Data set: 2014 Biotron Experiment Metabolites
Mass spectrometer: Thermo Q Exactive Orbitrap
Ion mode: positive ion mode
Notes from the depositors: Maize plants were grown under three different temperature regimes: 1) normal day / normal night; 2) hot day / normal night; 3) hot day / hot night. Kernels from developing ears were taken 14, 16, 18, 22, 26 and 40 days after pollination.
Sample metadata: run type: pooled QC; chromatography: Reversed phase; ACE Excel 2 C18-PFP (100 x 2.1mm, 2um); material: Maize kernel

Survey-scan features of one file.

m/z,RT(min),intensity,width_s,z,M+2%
85.040,0.05,1.5e7,1,-,-
81.046,0.05,1.5e7,2,-,-
134.072,0.05,6.5e6,3,-,-
127.073,0.06,1.9e7,1,-,-
112.063,0.06,1.5e7,1,-,-
126.078,0.06,9.8e6,1,-,-
154.084,0.06,7.0e6,1,-,-
125.083,0.06,4.9e6,1,-,-
141.089,0.06,4.9e6,2,-,-
85.052,0.06,3.3e6,1,-,-
98.072,0.06,2.8e6,1,-,-
97.052,0.06,2.7e6,2,-,-
153.089,0.06,2.7e6,1,-,-
140.058,0.06,2.7e6,1,-,-
84.057,0.06,2.4e6,1,-,-
124.063,0.06,2.0e6,1,-,-
97.077,0.06,1.9e6,1,-,-
86.036,0.06,1.5e6,1,-,-
126.067,0.06,1.5e6,2,-,-
197.001,0.07,1.1e7,2,-,-
98.513,0.07,9.9e7,1,-,-
101.072,0.07,1.3e7,1,-,-
420.764,0.07,8.2e6,1,2,-
786.603,0.07,6.0e6,1,-,-
406.749,0.07,5.7e6,1,-,-
77.999,0.07,2.1e6,1,-,-
131.534,0.08,1.8e7,2,-,-
130.534,0.08,8.7e6,2,-,-
132.532,0.08,7.7e6,2,-,-
90.507,0.08,4.5e6,2,-,-
113.017,0.08,3.7e6,2,-,-
105.043,0.08,3.0e6,2,-,-
132.036,0.08,1.8e6,1,-,-
110.021,0.08,1.0e9,2,-,-
182.985,0.08,3.6e8,1,1,5
89.507,0.08,1.5e8,2,-,-
110.522,0.08,9.9e7,2,1,-
111.021,0.08,9.1e7,2,-,-
154.990,0.08,7.1e7,1,1,2
109.023,0.08,6.7e7,2,-,-
328.915,0.08,5.3e7,1,1,3
141.959,0.08,5.2e7,1,1,2
112.018,0.08,3.7e7,2,-,-
109.523,0.08,3.3e7,2,-,-
180.990,0.08,2.2e7,1,1,-
224.012,0.08,2.1e7,2,1,18
287.889,0.08,2.1e7,1,-,-
113.964,0.08,1.9e7,1,1,-
99.014,0.08,1.5e7,1,-,-
97.515,0.08,1.5e7,1,-,-
181.989,0.08,1.1e7,2,-,-
300.920,0.08,9.2e6,1,-,-
98.014,0.08,8.6e6,1,-,-
88.510,0.08,7.5e6,2,-,-
186.981,0.08,7.5e6,2,1,9
138.995,0.08,7.4e6,2,-,-
200.996,0.08,7.0e6,1,-,-
99.513,0.08,6.6e6,2,-,-
326.920,0.08,6.4e6,1,-,-
119.026,0.08,5.6e6,1,-,-
122.548,0.08,5.0e6,1,-,-
152.995,0.08,4.6e6,1,-,-
99.013,0.08,4.5e6,1,-,-
327.918,0.08,4.2e6,1,-,-
196.017,0.08,4.1e6,1,-,-
305.899,0.08,3.7e6,1,-,-
183.985,0.08,3.5e6,1,-,-
89.009,0.08,3.5e6,2,-,-
111.519,0.08,3.1e6,2,-,-
139.963,0.08,3.0e6,1,-,-
285.894,0.08,2.8e6,2,-,-
117.028,0.08,2.3e6,2,-,-
139.988,0.08,2.3e6,2,-,-
99.011,0.08,2.3e6,1,-,-
259.894,0.08,2.2e6,2,-,-
100.511,0.08,2.1e6,2,-,-
359.818,0.08,1.8e6,1,-,-
286.892,0.08,1.6e6,1,-,-
228.008,0.08,1.6e6,2,-,-
140.996,0.08,1.6e6,1,-,-
119.523,0.08,1.5e6,2,-,-
107.518,0.08,1.5e6,1,-,-
102.035,0.09,2.8e7,2,-,-
167.013,0.09,8.5e6,4,-,-
159.969,0.09,7.6e6,1,-,-
234.957,0.09,1.6e6,1,-,-
199.988,0.09,2.5e6,2,-,-
158.961,0.09,2.4e6,7,-,-
171.993,0.09,2.3e6,2,-,-
162.998,0.09,1.5e6,4,1,15
90.527,0.13,5.6e6,4,-,-
115.076,0.16,2.4e6,17,-,-
90.527,0.19,5.8e6,29,-,-
99.532,0.31,3.6e6,36,-,-
88.024,0.53,2.3e6,30,-,-
140.068,0.53,2.0e6,30,-,-
118.087,0.53,1.9e6,34,-,-
139.982,0.61,1.7e6,34,-,-
159.969,0.61,2.9e6,30,-,-
105.004,0.63,2.0e7,1,-,-
146.165,0.63,2.8e7,4,1,-
86.993,0.63,9.3e6,1,-,-
147.169,0.63,2.1e6,4,1,-
129.020,0.65,1.2e7,1,1,5
82.538,0.66,3.4e6,3,-,-
114.988,0.66,3.4e6,3,1,13
100.025,0.66,1.5e6,3,1,-
128.020,0.66,1.2e8,3,1,14
105.004,0.66,7.8e7,3,1,15
146.030,0.66,3.3e7,3,1,13
110.009,0.66,3.2e7,3,1,14
151.036,0.66,2.7e7,3,1,14
132.999,0.66,2.1e7,3,1,14
86.994,0.66,1.9e7,2,1,15
129.021,0.66,1.5e7,3,1,4
151.009,0.66,1.3e7,3,1,14
218.984,0.66,1.2e7,3,1,24
106.005,0.66,1.0e7,3,1,2
169.046,0.66,7.5e6,3,1,14
156.014,0.66,7.4e6,3,1,14
174.025,0.66,4.7e6,3,1,13
242.000,0.66,4.6e6,3,1,28
147.031,0.66,3.9e6,3,1,4
111.010,0.66,3.8e6,3,1,4
132.015,0.66,3.4e6,3,1,13
152.036,0.66,3.1e6,3,1,6
124.015,0.66,2.8e6,3,1,-
134.000,0.66,2.7e6,3,1,-
87.994,0.66,2.3e6,3,1,-
200.973,0.66,1.5e6,3,1,24
187.057,0.66,1.4e6,3,1,14
123.015,0.67,1.9e7,3,1,16
89.108,0.67,1.2e7,3,1,-
72.082,0.67,5.1e6,3,1,-
143.997,0.67,4.6e6,30,1,-
125.987,0.67,4.4e6,37,1,12
102.971,0.67,3.0e6,12,-,-
79.019,0.67,2.9e6,29,-,-
164.041,0.67,2.1e6,4,1,14
152.010,0.67,1.5e6,3,1,-
120.981,0.67,2.1e6,12,-,-
120.085,0.68,6.9e6,3,1,4
147.113,0.69,1.8e7,3,1,-
130.086,0.69,2.8e6,3,1,-
236.905,0.70,1.5e6,2,-,-
320.866,0.70,2.0e6,2,1,33
185.069,0.71,1.5e6,4,1,8
190.912,0.72,3.9e6,3,1,13
526.757,0.72,2.0e6,2,1,45
223.025,0.72,1.7e6,3,1,13
122.925,0.72,6.2e7,3,1,16
290.847,0.72,2.2e7,2,1,29
206.886,0.72,1.7e7,2,1,23
274.873,0.72,8.4e6,2,1,20
458.770,0.72,2.8e6,2,1,39
358.834,0.72,2.4e6,2,1,26
442.796,0.72,2.3e6,2,1,36
542.732,0.72,2.3e6,2,1,50
374.809,0.72,1.7e6,2,1,36
140.011,0.73,2.5e6,3,1,7
212.852,0.74,4.6e6,2,-,-
181.962,0.74,3.8e6,2,1,13
208.973,0.74,2.4e6,2,1,13
196.878,0.74,1.5e6,2,-,-
174.896,0.75,7.9e6,3,-,-
336.949,0.75,1.7e6,3,1,13
158.922,0.75,1.7e6,3,-,-
194.033,0.75,1.5e6,2,1,6
213.075,0.75,2.5e6,2,1,8
76.040,0.75,2.1e6,3,-,-
106.050,0.76,1.5e7,3,1,1
171.017,0.76,1.1e7,2,1,6
156.077,0.76,8.2e6,5,1,1
166.070,0.76,1.7e6,5,-,-
155.043,0.76,1.6e6,2,-,-
175.119,0.77,7.2e7,3,1,-
164.074,0.77,3.9e7,6,-,-
298.993,0.77,5.6e6,4,1,6
172.001,0.77,2.6e6,2,1,7
209.956,0.77,1.4e6,3,-,-
156.027,0.77,1.4e6,2,-,-
90.056,0.77,1.5e8,1,1,1
134.045,0.77,4.5e7,3,-,-
189.160,0.77,6.6e6,2,1,-
116.035,0.77,5.3e6,3,1,-
88.040,0.77,2.8e6,3,1,13
222.988,0.77,1.7e6,3,-,-
90.056,0.78,1.7e8,2,1,-
185.032,0.78,6.2e7,3,1,7
167.022,0.78,2.1e6,2,-,-
207.014,0.78,1.4e6,3,-,-
147.077,0.79,2.5e8,3,1,1
184.073,0.79,2.2e7,4,1,-
148.079,0.79,1.4e7,3,1,-
169.058,0.79,1.1e7,3,1,-
222.029,0.79,8.8e6,3,1,7
272.134,0.79,5.3e6,3,1,-
321.129,0.79,2.7e6,4,1,-
148.073,0.79,1.9e6,2,-,-
106.087,0.79,1.7e6,3,-,-
